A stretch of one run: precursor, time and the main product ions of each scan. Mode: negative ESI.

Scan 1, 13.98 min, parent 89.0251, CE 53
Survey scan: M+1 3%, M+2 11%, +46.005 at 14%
strong (>30%): 89.0252
weak (<5%): 50.6811 67.0413 70.2354 84.0727

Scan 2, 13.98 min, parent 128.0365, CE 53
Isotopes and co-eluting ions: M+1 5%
strong (>30%): 128.0367
medium (5-30%): 70.9256 76.4631 77.1913 91.2860 91.9891 98.7780

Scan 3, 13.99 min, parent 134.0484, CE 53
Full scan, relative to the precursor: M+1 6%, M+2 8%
strong (>30%): 107.0378 134.0486
medium (5-30%): 51.2291 51.8633 77.6397 85.4527 92.0263 93.3780

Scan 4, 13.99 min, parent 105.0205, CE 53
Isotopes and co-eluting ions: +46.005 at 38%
strong (>30%): 59.0138
medium (5-30%): 62.0841 91.9885 91.9939

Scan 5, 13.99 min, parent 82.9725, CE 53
strong (>30%): 50.3851 53.3226

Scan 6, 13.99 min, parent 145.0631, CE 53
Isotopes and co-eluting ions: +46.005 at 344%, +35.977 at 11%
strong (>30%): 52.6464 65.1728 70.9309 91.2354 91.9912 94.5214 104.2594

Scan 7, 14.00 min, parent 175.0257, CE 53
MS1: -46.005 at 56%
strong (>30%): 80.0415 82.0167 91.9897 106.8605

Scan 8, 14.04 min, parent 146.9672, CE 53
strong (>30%): 61.9883

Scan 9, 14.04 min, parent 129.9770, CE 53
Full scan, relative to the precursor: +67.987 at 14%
strong (>30%): 61.9883
medium (5-30%): 88.0411 91.9926
weak (<5%): 90.9056 94.0061 94.9633

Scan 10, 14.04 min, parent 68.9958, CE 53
strong (>30%): 51.4257 56.9011 61.1119 61.2631 62.2676

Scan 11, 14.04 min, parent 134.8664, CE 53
strong (>30%): 65.0144 92.0261 134.8671
medium (5-30%): 66.0099 74.9957 80.0698 89.0254 89.0483 133.0183

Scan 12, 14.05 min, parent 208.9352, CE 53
strong (>30%): 60.0094 62.2503 63.8705 71.1978 74.5853 95.7910 123.6606 152.4905

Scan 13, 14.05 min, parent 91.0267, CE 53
strong (>30%): 51.1847 63.6272 65.7735

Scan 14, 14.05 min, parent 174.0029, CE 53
strong (>30%): 61.9884 86.6834 91.9928
medium (5-30%): 56.5159 63.8642 65.4452 91.9879

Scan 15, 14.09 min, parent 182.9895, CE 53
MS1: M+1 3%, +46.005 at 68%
strong (>30%): 68.9958
medium (5-30%): 112.9871

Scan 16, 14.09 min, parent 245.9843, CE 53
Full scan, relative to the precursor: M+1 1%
strong (>30%): 61.9883
weak (<5%): 91.9890

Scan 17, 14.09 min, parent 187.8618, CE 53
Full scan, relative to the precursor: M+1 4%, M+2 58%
strong (>30%): 61.9883 141.8695 159.8798
medium (5-30%): 91.9925 94.0197

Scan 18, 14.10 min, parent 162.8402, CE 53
strong (>30%): 61.9882 127.4199 162.8401
medium (5-30%): 55.9118 73.6605 82.6846 85.4774 93.7525 118.6285 122.3721

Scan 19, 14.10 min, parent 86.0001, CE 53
strong (>30%): 86.0003
medium (5-30%): 51.7528 52.1539 60.5239 70.7686 73.9396 76.7403 82.1417

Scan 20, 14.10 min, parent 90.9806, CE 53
strong (>30%): 51.0197 54.1973 55.8598 69.8251 74.3272 82.1014

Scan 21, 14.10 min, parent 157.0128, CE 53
strong (>30%): 89.0255 91.9921 134.8319 144.9571

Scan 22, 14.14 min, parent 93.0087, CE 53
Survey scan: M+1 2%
strong (>30%): 51.9204 53.9763 56.9660 61.9045 64.0071 67.0001 67.0196 72.0348 84.0766 93.0103

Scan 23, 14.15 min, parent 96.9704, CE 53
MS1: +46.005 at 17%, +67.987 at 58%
strong (>30%): 78.9593
medium (5-30%): 79.9577 96.9702

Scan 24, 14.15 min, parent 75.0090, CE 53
strong (>30%): 75.0091
medium (5-30%): 67.4016

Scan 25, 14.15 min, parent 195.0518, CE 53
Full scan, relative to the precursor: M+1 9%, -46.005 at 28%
strong (>30%): 53.4162 60.1934 61.6100 63.5440 66.5745 75.0092 127.0972 146.5498

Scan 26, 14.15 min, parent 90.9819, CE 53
strong (>30%): 60.6225 60.9074 70.3064 71.6013

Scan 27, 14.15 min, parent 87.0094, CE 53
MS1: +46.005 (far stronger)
strong (>30%): 59.9240 60.4637 62.1926 65.1114 68.5113 73.2189 80.0673 87.0096

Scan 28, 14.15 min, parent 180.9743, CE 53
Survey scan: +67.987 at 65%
strong (>30%): 65.0149 91.9901 92.9211 96.1196 171.9691

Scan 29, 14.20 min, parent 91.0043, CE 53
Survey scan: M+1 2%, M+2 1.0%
strong (>30%): 51.9214 55.8850 60.3608 63.4406 65.5832 69.5079

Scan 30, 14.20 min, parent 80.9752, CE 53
strong (>30%): 62.6901

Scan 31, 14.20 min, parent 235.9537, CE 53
strong (>30%): 61.9883
weak (<5%): 52.9643 54.9515 60.0883 75.8843 99.0680 201.2357 204.2617 234.1658

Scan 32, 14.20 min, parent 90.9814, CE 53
strong (>30%): 63.5335 75.3985

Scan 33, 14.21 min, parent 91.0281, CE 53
strong (>30%): 62.0810 65.9553 78.0541 85.5080

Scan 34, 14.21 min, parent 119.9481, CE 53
strong (>30%): 61.9883
medium (5-30%): 54.2511 91.9587 94.0970 101.7777

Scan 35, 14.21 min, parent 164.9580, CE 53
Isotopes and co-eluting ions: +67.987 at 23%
strong (>30%): 78.9594
medium (5-30%): 77.8957 91.9899 96.9612 96.9706 136.8638

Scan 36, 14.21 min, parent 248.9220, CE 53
strong (>30%): 91.9919 99.9267 171.0631 195.0791 221.2486

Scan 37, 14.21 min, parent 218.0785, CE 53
strong (>30%): 54.0184 57.0807 91.9912 124.0674

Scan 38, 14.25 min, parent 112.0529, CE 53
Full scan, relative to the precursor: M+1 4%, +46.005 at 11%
strong (>30%): 112.0530
medium (5-30%): 91.9920
weak (<5%): 85.5156 97.9642

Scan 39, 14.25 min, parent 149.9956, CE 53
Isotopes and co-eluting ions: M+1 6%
strong (>30%): 52.9581 82.9382 91.9888 91.9939 106.0059 135.1510 149.9957

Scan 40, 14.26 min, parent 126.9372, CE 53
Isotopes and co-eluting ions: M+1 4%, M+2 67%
strong (>30%): 82.9465
medium (5-30%): 51.7135 57.9944 62.4290 64.5308 74.3130 79.8611 86.5085

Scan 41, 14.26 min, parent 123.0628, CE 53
strong (>30%): 51.5986 53.9706 70.1190 77.0290 91.9900 105.6785 106.3402

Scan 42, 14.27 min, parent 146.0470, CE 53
strong (>30%): 61.9884 74.8913 77.9137 91.9911 97.1107

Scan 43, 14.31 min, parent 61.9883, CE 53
strong (>30%): 61.9884

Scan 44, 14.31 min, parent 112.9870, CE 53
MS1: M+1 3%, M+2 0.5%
strong (>30%): 68.9959
weak (<5%): 112.9872

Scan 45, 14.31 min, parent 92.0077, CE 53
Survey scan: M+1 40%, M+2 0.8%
strong (>30%): 58.8294 66.1034 70.7740 75.6396 77.9503 86.3325

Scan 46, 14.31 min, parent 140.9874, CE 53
strong (>30%): 96.4593 96.8107 125.4635

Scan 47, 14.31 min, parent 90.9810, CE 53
strong (>30%): 60.3758 82.6312 85.8844

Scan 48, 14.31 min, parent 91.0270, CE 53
strong (>30%): 60.5268 70.9877

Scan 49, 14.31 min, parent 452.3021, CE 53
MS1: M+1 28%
strong (>30%): 50.8946 52.9428 72.9508 96.8960 138.0210 319.6710 356.7649

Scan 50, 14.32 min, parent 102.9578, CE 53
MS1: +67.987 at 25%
strong (>30%): 50.2995 57.5802 59.2396 78.8593 80.6854 86.6982 91.9908

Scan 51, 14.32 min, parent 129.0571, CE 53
strong (>30%): 84.9437
medium (5-30%): 91.9905 105.1130 127.0416

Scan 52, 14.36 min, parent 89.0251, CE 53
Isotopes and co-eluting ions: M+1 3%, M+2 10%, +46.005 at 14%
strong (>30%): 89.0251
weak (<5%): 54.4267 68.4612

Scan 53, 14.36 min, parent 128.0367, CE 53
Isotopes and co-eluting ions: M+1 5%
strong (>30%): 128.0367
medium (5-30%): 60.0517 63.0581 101.9114

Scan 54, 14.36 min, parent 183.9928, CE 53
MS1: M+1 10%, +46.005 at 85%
strong (>30%): 68.9959 69.9992
medium (5-30%): 91.9888 91.9942 112.1063 112.9870 113.9909 118.0650 135.9824 177.9239

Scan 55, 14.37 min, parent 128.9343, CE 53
strong (>30%): 61.0370 65.9432 84.9438 91.9902

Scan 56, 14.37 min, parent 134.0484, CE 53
strong (>30%): 107.0378 134.0487
medium (5-30%): 92.0261 100.8625 130.8775

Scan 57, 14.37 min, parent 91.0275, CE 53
strong (>30%): 59.7911 78.4694

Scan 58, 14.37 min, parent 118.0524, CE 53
strong (>30%): 58.0539 58.2868 58.8462 74.0251

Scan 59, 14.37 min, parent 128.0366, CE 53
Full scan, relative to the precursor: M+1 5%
strong (>30%): 84.9437 91.9919 110.1956
medium (5-30%): 55.3774 61.7589 73.1163 84.5125

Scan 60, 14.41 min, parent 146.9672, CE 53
strong (>30%): 61.9883

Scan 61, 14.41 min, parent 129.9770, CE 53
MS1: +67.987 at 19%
strong (>30%): 61.9883
weak (<5%): 52.0480 60.3207 60.4130 64.3776 76.0699 81.3440 91.6744

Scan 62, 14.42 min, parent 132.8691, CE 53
strong (>30%): 68.9959 71.0139 115.0051 132.8693
medium (5-30%): 72.9933

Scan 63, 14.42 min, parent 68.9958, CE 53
strong (>30%): 51.4313 52.9268 53.5338 56.2122 56.2657 56.8191 56.8911 57.5496 58.2585 66.0598

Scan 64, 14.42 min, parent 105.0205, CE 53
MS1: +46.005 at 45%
strong (>30%): 59.0138
medium (5-30%): 54.4772 67.2768 82.5052 99.6101

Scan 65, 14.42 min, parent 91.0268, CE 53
strong (>30%): 51.2494 85.9924

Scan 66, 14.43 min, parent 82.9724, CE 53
strong (>30%): 62.6126 70.4074

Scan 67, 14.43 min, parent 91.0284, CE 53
strong (>30%): 51.9626 53.0791 55.9172 57.9115 58.9867 75.9471 78.0512 78.0947 80.8879 81.0677

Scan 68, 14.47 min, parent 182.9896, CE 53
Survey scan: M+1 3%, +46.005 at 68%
strong (>30%): 68.9958
medium (5-30%): 112.9871

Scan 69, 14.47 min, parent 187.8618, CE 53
strong (>30%): 61.9883 141.8694 159.8802
medium (5-30%): 91.9926 187.8629
weak (<5%): 144.0394

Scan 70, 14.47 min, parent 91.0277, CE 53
strong (>30%): 52.3486 53.2615 56.1412 75.6022 81.9688 82.7880 88.2977

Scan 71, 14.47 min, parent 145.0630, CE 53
strong (>30%): 55.8297 56.8374 73.4665 76.1553 86.4544 98.2996 103.6840 108.7542 120.6720 129.5986

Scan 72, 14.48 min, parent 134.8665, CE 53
strong (>30%): 65.0146 92.0262 134.8669
medium (5-30%): 66.0099 71.9041 89.0251 99.9853

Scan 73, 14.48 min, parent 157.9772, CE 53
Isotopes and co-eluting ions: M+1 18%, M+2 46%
strong (>30%): 61.9884
medium (5-30%): 83.0367 89.9244 91.9907 106.1232 112.0537

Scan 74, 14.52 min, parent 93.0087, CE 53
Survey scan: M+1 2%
strong (>30%): 65.0357 77.1592 80.9873

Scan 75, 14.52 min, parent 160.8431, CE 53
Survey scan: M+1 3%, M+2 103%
strong (>30%): 160.8433
medium (5-30%): 91.9891 143.0070

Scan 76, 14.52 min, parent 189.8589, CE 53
strong (>30%): 61.9883 143.8662 161.8774
medium (5-30%): 74.9690 79.8734 91.9920 121.9758 189.8591

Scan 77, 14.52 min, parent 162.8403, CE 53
strong (>30%): 162.8405
medium (5-30%): 61.9884 80.5034 82.5405 105.6676

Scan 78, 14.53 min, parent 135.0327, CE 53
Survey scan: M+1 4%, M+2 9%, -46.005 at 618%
strong (>30%): 65.0145 92.0262 135.0329
medium (5-30%): 66.0099 89.0252

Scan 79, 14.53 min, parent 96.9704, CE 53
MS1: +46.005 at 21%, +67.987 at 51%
strong (>30%): 78.9594
medium (5-30%): 79.9576 96.9707
weak (<5%): 89.8939

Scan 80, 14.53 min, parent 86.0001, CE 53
strong (>30%): 86.0005
medium (5-30%): 51.9775 61.4319 67.0230

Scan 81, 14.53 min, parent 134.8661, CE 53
strong (>30%): 65.0146 92.0261 134.8667
medium (5-30%): 66.0098 89.0253 91.9916

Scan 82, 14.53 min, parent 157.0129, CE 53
strong (>30%): 55.9535 65.4624 72.1297 89.0253 114.5282 127.3042

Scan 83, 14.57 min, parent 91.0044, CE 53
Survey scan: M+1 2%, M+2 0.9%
strong (>30%): 53.0035 60.1553

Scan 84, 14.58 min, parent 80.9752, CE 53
strong (>30%): 56.2949 68.7176

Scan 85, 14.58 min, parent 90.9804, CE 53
strong (>30%): 50.0887 52.2169 62.4028 77.6367

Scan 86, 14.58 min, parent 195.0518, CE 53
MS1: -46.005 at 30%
strong (>30%): 52.6129 58.8750 75.0093 77.2688 80.9159 86.3216 91.9909 119.4807 126.2936 177.3456

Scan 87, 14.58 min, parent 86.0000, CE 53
strong (>30%): 53.3582

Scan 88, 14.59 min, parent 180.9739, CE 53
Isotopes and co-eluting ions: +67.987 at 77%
strong (>30%): 66.1888 87.3822 175.4893

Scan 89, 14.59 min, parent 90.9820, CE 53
strong (>30%): 50.3025 59.4875 60.0687 76.1588

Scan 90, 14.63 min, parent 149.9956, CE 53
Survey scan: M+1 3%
strong (>30%): 70.9873 83.3139 92.8279 97.1789 97.2053 126.2820 149.9959

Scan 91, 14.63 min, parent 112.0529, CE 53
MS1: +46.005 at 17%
strong (>30%): 112.0530
medium (5-30%): 58.8412 59.5371 67.5025 71.9794 75.7514 78.2581 89.1736 89.9593 94.4425

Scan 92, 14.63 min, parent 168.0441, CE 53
strong (>30%): 78.9595
weak (<5%): 67.1702 85.6064 123.8564 130.4390

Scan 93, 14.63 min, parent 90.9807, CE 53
strong (>30%): 59.7701 68.8665 70.1433

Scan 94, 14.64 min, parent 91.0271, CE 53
strong (>30%): 50.9616 54.9602 71.4361 72.5046 85.1697

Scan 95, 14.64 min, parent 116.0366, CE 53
strong (>30%): 70.9223 72.9406 86.8938 91.9882 91.9930

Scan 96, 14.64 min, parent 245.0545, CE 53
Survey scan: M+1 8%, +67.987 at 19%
strong (>30%): 61.9884
medium (5-30%): 51.3499 54.0978 63.7486 65.2557 85.1337 119.0570 149.1001
weak (<5%): 54.1636

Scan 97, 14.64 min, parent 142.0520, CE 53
strong (>30%): 51.0382 51.0407 91.9911 98.3560 115.6973
medium (5-30%): 50.7478 52.6885 69.8562

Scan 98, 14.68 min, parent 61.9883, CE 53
strong (>30%): 61.9884

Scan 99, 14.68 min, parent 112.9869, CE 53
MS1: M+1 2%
strong (>30%): 68.9958
weak (<5%): 112.9870

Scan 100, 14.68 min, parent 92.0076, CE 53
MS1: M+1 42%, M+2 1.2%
strong (>30%): 50.8473 51.7309 64.9776 82.7077

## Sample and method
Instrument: Thermo Q Exactive Orbitrap
Run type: pooled QC
Sample: chromatography: HILIC; Merck SeQuant ZIC-HILIC (150 x 2.1 mm, 5 µm); sample source: Quality Control; material: Duodenum; treatment group: Quality Control
Dataset: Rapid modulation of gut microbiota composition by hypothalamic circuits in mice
